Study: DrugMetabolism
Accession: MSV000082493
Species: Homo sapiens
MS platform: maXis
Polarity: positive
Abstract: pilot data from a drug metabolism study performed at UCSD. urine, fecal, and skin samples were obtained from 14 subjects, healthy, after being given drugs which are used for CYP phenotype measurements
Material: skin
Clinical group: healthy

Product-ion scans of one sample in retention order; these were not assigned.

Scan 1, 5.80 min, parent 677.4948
strong (>30%): 175.131 117.087 233.174 108.082 137.104 204.153 166.125
medium (5-30%): 115.072 262.196 291.216 365.138 99.076 157.119 195.148 87.039 483.354 133.082 425.311 101.093 367.274 349.258 675.468

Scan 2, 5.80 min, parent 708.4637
strong (>30%): 708.463
medium (5-30%): 705.987 706.488
weak (<5%): 365.137 133.082 445.315 177.113 117.087 175.132 89.054 697.474 367.115 233.173 204.152 291.219 87.039 188.102 705.452 697.977

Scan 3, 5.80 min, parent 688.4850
strong (>30%): 686.451 686.952
medium (5-30%): 186.123 215.145 117.087
weak (<5%): 244.164 273.187 175.132 447.292 505.336 157.100 389.252 233.173 679.457 115.072 563.378 621.421 99.076

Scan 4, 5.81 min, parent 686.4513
strong (>30%): 686.450
medium (5-30%): 186.122 117.088 215.143 175.131 244.164 447.293 273.186 505.335
weak (<5%): 683.974 389.251 563.376 115.072 233.174 157.102 81.026 684.473 679.460 621.416 157.118 302.207 99.076

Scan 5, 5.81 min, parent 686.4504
strong (>30%): 686.450
medium (5-30%): 186.122 215.144 244.164 273.186 117.087 175.131 185.115 389.253 157.100 683.971 233.174 447.294
weak (<5%): 684.472 115.071 505.335 621.419 302.207 81.025 563.378 99.076 679.460

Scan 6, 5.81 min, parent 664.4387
strong (>30%): 664.437
medium (5-30%): 662.452
weak (<5%): 661.960 133.082 89.056 177.110 401.289 221.135 653.446 117.088 144.074 199.119 653.951 155.095 243.148 661.421 265.162 232.132

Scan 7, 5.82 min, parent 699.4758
strong (>30%): 699.476
weak (<5%): 697.482 117.087 696.438 697.001 447.294 696.926 177.110 244.166 273.185 157.117 349.180 697.946 186.124 505.337 563.381 89.055 389.254 696.522 355.282 87.039

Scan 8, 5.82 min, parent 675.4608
strong (>30%): 175.131 233.174 108.082 117.088 137.104 166.126 204.152 291.217 115.072
medium (5-30%): 262.196 157.120 99.076 195.149 87.039 101.091 673.485 672.423 672.924 349.262 365.136 673.425 675.462

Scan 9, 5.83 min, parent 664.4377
strong (>30%): 664.437
medium (5-30%): 662.450 661.957
weak (<5%): 401.287 653.458 133.083 89.057 177.110 254.140 323.086 210.113 653.945 188.103 87.039 341.339 631.437 117.088 221.137 527.310 661.454

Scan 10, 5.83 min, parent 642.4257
strong (>30%): 642.424
weak (<5%): 639.949 640.449 133.083 177.112 89.054 221.139 144.076 199.125 631.939 101.055 631.428 117.088 337.102 166.089 102.062 243.149

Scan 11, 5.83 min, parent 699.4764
strong (>30%): 699.475
weak (<5%): 696.443 697.451 696.998 697.969 186.122 696.924 389.250 117.087 99.077 175.132 243.156 621.427 697.891 273.184 302.203 688.484 157.093 291.222 177.111 563.374 330.720

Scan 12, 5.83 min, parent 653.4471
strong (>30%): 337.102 338.108 651.421
medium (5-30%): 650.909 650.411 177.112 175.131 101.056 89.054 133.086 188.102 653.445 232.134 117.088 620.911 563.375 108.081 217.144 99.113 166.091 141.159 339.113

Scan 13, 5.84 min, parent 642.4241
strong (>30%): 642.424
medium (5-30%): 639.946
weak (<5%): 640.448 101.055 631.432 177.110 631.939 117.087 89.055 133.083 175.133 276.157 188.102 232.130 221.137 632.440 144.075 639.452 325.199 337.102

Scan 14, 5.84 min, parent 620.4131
strong (>30%): 620.411
medium (5-30%): 540.004
weak (<5%): 558.016 617.938 618.439 133.082 475.992 89.054 177.110 477.989 221.138 393.971 455.988 331.953 609.422 413.978 351.954 269.934 541.007 289.942 199.122 415.974

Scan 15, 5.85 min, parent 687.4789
strong (>30%): 684.455 185.114 684.956 186.122 115.071 117.087 214.137 215.143 685.458 244.163 243.156
medium (5-30%): 156.092 175.130 687.478 273.186 157.102 233.176 387.235 99.076 445.277 272.181 505.331

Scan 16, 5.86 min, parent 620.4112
strong (>30%): 620.411
medium (5-30%): 540.005
weak (<5%): 617.933 618.432 477.987 558.012 89.054 475.995 609.922 609.415 455.985 133.081 221.137 177.113 351.957 393.972 245.937 413.976 269.937 285.955 331.951 587.408

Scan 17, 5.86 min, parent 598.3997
strong (>30%): 598.398
weak (<5%): 133.083 177.109 89.054 595.920 596.421 155.096 221.138 587.406 199.123 166.088 188.101 587.905

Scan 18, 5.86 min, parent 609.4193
strong (>30%): 606.889 133.083 607.390 606.385 609.413 89.054 177.109 232.126 421.235 188.099 276.155 166.086
medium (5-30%): 117.086 607.457 221.134 210.118 254.145 143.103 341.341 243.154 380.788 336.257

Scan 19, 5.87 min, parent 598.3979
strong (>30%): 598.398
weak (<5%): 595.918 596.422 133.081 144.076 210.117 587.410 89.055 587.911 188.100 177.108 232.128 166.088 565.398 595.359 155.099

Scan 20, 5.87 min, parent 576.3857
strong (>30%): 576.384
weak (<5%): 133.083 89.055 177.111 574.408 565.890 221.139 573.907 565.397 155.098 144.073 337.107 188.103 439.252 261.107 146.091 83.081 87.038 365.139 232.127

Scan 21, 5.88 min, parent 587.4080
strong (>30%): 585.431 133.083 584.367 177.112 166.087 188.102 89.056 85.096 144.074 210.116 461.275
medium (5-30%): 254.141 584.879 232.128 276.156 584.443 569.318 117.087 336.261 221.138 314.751 585.362

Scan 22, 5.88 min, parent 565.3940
strong (>30%): 89.055 133.082 188.102 177.110 144.074 232.128 439.760 166.087 439.248 336.253 333.190
medium (5-30%): 210.113 563.375 221.135 141.159 254.143 377.217 563.447 562.870 314.253 292.229 155.175

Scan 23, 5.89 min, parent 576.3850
strong (>30%): 576.384
weak (<5%): 133.083 573.905 574.407 177.110 565.394 89.055 565.893 221.139 543.382 166.087 210.118 417.236 295.225 439.256 155.098 337.105 254.141 263.236 265.165 232.126

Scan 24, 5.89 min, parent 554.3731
strong (>30%): 554.371
weak (<5%): 177.112 551.631 133.083 89.055 543.382 221.135 155.098 295.224 552.395 265.165 543.883 166.088 199.124 551.398 188.103 144.073 102.065 415.248 254.144 85.096 232.126

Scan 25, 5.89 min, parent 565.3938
strong (>30%): 89.054 166.088 177.109 133.083 565.397 188.101 232.129 144.073 562.862 562.356 210.116
medium (5-30%): 117.087 439.754 143.108 439.248 254.142 341.331 314.237 175.088 111.113 421.241 427.334

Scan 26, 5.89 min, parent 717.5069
strong (>30%): 186.122 215.144 175.131 117.087 244.167 447.295 233.173 273.186 715.531 505.337 157.102 389.251
medium (5-30%): 99.076 621.419 563.377 101.094 313.199 679.457 302.210 291.217 331.222 561.358

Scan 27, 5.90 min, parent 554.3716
strong (>30%): 554.372
weak (<5%): 551.631 89.055 295.225 177.110 277.216 133.083 551.895 552.396 543.884 543.380 552.635 166.088 188.100 417.237 278.219 199.127 144.073 417.742 415.243 232.130 550.628

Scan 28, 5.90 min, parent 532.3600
strong (>30%): 532.359
weak (<5%): 133.082 89.055 177.110 221.137 199.126 166.087 243.152 188.101 232.125 395.222 525.293 146.092 530.386 521.863 521.366 168.102

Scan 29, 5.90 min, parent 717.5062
strong (>30%): 186.122 117.087 215.143 175.131 244.165 273.187 389.253 233.173 447.293 157.103 505.332 302.206 563.378 621.422
medium (5-30%): 715.537 331.220 679.458 115.070 99.076 291.217 206.137 302.709

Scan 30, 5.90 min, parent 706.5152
strong (>30%): 175.131 233.174 117.087 108.082 204.153 137.104 166.126
medium (5-30%): 115.071 262.195 157.120 291.217 99.076 702.955 101.093 703.538 704.532 365.138 195.147 87.040 176.132 703.454 401.289

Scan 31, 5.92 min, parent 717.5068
strong (>30%): 186.123 215.145 117.087 244.165 175.132 273.186 157.100 505.335 233.176 447.293 302.208
medium (5-30%): 563.382 389.254 621.419 157.119 81.026 679.460 99.076 115.070 101.092 302.708 331.227

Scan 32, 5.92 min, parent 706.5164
strong (>30%): 175.132 117.087 233.173 204.153 137.104 108.082 115.072 166.126
medium (5-30%): 291.217 262.195 157.120 99.075 87.039 101.091 195.148 349.261 367.268 234.179 365.137 702.958 309.226 425.310

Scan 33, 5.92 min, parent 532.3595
strong (>30%): 532.359
weak (<5%): 473.321 133.083 89.053 177.111 530.385 361.194 417.250 83.079 254.141 521.365 393.195 529.281 474.323 155.100 85.095 221.133 305.128 529.876 217.105 521.870 232.126

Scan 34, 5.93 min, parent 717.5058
strong (>30%): 186.123 215.144 244.165 117.088 273.186 447.293 389.254 175.132 233.174 505.332 157.101
medium (5-30%): 563.379 621.421 115.071 302.209 679.459 99.076 101.092 185.114 331.215 81.026 503.318

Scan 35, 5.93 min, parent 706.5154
strong (>30%): 233.174 117.087 175.131 108.082 137.104 204.154 166.126 262.195 291.216 115.071
medium (5-30%): 157.119 99.076 87.039 195.146 349.257 101.091 367.269 425.310 702.954 483.353 703.477 159.135

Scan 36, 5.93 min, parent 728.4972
strong (>30%): 728.497
weak (<5%): 175.130 726.016 726.516 725.475 724.962 117.086 389.251 447.294 186.122 273.187 233.175 563.373 215.147 157.119 166.124 679.455 726.430 99.077 108.082 115.074 505.336

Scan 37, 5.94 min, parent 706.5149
strong (>30%): 175.131 233.174 117.087 108.082 137.103 204.152 262.195 166.126 291.216 115.071
medium (5-30%): 99.076 195.147 157.120 87.039 349.259 101.092 367.269 425.311 234.178 309.226 483.352 320.238

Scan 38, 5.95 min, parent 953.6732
strong (>30%): 953.674
weak (<5%): 949.719 951.701 951.642 951.585 950.726

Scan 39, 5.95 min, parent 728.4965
strong (>30%): 728.496
weak (<5%): 117.089 726.019 726.529 175.132 233.172 726.475 137.103 505.335 186.122 725.506 115.073 273.186 99.076 724.965 621.416 157.120 157.104 215.145 679.452 302.207 108.082

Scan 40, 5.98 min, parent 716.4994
strong (>30%): 713.474 186.122 713.976 185.115 215.144 115.071 117.087 244.166 714.480 447.292 505.336 621.419 233.174 445.278 273.186 175.130 563.375 389.251
medium (5-30%): 81.025 679.464 214.138 99.075

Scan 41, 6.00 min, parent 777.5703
strong (>30%): 777.570
weak (<5%): 775.532 773.621 774.619

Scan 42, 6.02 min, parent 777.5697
strong (>30%): 777.569
medium (5-30%): 775.535
weak (<5%): 773.582 273.245 415.247 141.162 459.274 133.082 229.213 177.109 185.188 774.484 635.377 776.001 774.623 85.098 503.296 89.055 547.314 117.092 636.385 169.021

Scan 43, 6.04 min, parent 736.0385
strong (>30%): 733.544
medium (5-30%): 175.131 233.174 117.087 137.104 108.082 204.154 262.196 99.076 291.215 166.125 115.071 157.120
weak (<5%): 349.258 483.354 101.092 732.511 367.274 87.039 195.148 425.308

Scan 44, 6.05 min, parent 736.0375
strong (>30%): 175.131 233.173 117.087 108.082 137.104 204.153 733.541 166.126 262.196 291.215
medium (5-30%): 115.072 99.076 157.119 195.147 101.093 87.039 349.258 367.269 425.312 234.177 176.135 483.352

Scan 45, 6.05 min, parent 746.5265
strong (>30%): 186.123 215.144 117.088 244.165 273.185 505.337 389.252 175.133 447.293 679.460 563.375 157.100 233.173 621.416 115.072 302.208 81.026
medium (5-30%): 99.077 737.502 157.118 331.220 101.091

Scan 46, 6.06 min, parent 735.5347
strong (>30%): 175.131 117.087 233.174 204.153 137.104 108.082 291.216 262.194 166.126
medium (5-30%): 115.071 157.120 195.147 101.092 99.076 87.039 367.270 349.258 733.538 425.311 732.510 159.136 234.178

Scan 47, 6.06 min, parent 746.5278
strong (>30%): 186.122 215.144 273.188 244.164 117.087 175.131 447.292 505.334 563.373 389.252 157.101 302.207 233.174 621.420
medium (5-30%): 185.114 99.075 679.464 331.226 115.071 737.498 101.092 81.026

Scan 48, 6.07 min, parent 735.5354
strong (>30%): 233.174 175.131 117.087 108.082 204.153 137.104 166.125 262.196 291.217 115.071
medium (5-30%): 157.120 195.148 99.076 87.039 425.311 349.259 367.270 101.092 176.135 309.228 224.170 159.138

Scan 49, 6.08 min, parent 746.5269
strong (>30%): 186.122 215.145 244.165 117.088 273.187 175.131 447.293 505.334 389.251 233.174 621.418 157.101 302.208 185.114
medium (5-30%): 563.380 157.120 331.220 115.071 679.459 99.076 81.025 737.498

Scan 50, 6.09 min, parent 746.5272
strong (>30%): 186.122 215.144 244.165 117.088 273.186 175.131 447.294 302.209 505.335 389.253 563.376 233.174 679.462 621.420 99.077
medium (5-30%): 157.119 185.117 157.101 737.498 214.136 115.072 101.092

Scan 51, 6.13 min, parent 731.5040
strong (>30%): 731.508 175.132 117.087 233.173 108.082 166.126 137.104
medium (5-30%): 115.073 99.077 204.152 157.120 291.219 87.040 195.147 273.192 621.416 262.192 200.122 425.308 186.120 679.455 81.025

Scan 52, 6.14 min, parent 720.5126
strong (>30%): 175.130 117.087 108.082 233.173 87.039 137.104
medium (5-30%): 166.125 99.076 157.119 115.072 291.219 349.257 195.147 262.193 101.091 204.153 176.134 425.306 203.131 135.097 234.176 367.269

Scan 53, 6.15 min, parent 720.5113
strong (>30%): 117.087 175.131 233.175 108.082 137.104
medium (5-30%): 87.039 115.071 166.124 99.076 291.216 195.148 204.152 157.119 349.256 101.093 541.393 234.179 224.167 173.116 262.197 425.313 367.264

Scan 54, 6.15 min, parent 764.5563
strong (>30%): 233.174 175.131 117.087 108.082 262.195 204.152 137.103 291.216
medium (5-30%): 115.073 349.265 157.118 101.092 99.075 166.124 300.220 761.534 762.557 195.146 483.350 135.096 541.393 87.039

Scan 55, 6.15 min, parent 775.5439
strong (>30%): 775.535
medium (5-30%): 117.088 175.128 273.185 273.238 302.209 99.077 229.214 415.245 503.314 141.162 737.507 124.994 459.273 505.339 563.379 186.123 635.374 214.142 133.088 244.167 679.460

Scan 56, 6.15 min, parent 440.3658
strong (>30%): 440.366
medium (5-30%): 438.233 389.329 438.338 235.173 255.211 206.198
weak (<5%): 421.352 135.114 149.131 203.180 183.139 315.232 236.170 205.190 281.224 256.211 407.336 125.094 422.352 353.298 121.099

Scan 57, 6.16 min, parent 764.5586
strong (>30%): 175.131 233.174 117.087 137.104 291.216 204.154 262.194 166.126 108.082 115.071
medium (5-30%): 99.077 101.091 157.119 762.543 234.177 87.038 761.537 349.258 195.147 483.350 425.312 291.720

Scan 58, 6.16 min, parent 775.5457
strong (>30%): 775.534
medium (5-30%): 215.144 117.087 186.123 244.168 273.188 563.372 175.133 85.096 233.176 679.463 389.258 621.418 302.208 331.226 505.335 115.070 447.300 81.026 141.161 99.076 773.575

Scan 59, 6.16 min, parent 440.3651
strong (>30%): 440.371 438.354
medium (5-30%): 438.244 422.354 437.234 405.333 175.150 421.336 217.193 259.169 269.185 221.229 424.379 199.143 407.343 297.253 430.267 174.103 231.175 305.222 119.074 255.189

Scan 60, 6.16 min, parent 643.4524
strong (>30%): 643.454
medium (5-30%): 229.217 141.160 415.249 641.501 273.247 231.062 177.115 85.097 133.087 641.911
weak (<5%): 371.222 503.297 641.454 117.087 397.235 187.030 459.267 327.197 99.111 89.056 197.115

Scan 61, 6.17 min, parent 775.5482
strong (>30%): 186.124 117.087 244.165 215.144 302.206 389.251 175.131 273.187 447.294 157.102 621.417 563.383 233.176 505.337 101.091 679.463 331.225 737.509 503.320
medium (5-30%): 622.419 235.160 331.728

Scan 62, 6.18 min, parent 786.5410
strong (>30%): 786.539
medium (5-30%): 783.592
weak (<5%): 784.062 784.563 784.518 117.088 782.584 365.133 186.120 679.471 302.709 621.430 157.102 215.145 331.231 505.341 731.510 784.460 783.498 260.245 785.014 108.081

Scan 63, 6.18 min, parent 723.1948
strong (>30%): 117.087 175.131 233.175 108.081 137.103 99.076
medium (5-30%): 166.125 87.039 157.120 291.214 349.260 204.155 101.092 115.072 176.135 367.268 159.134 195.147 721.531 215.160 262.195 664.457
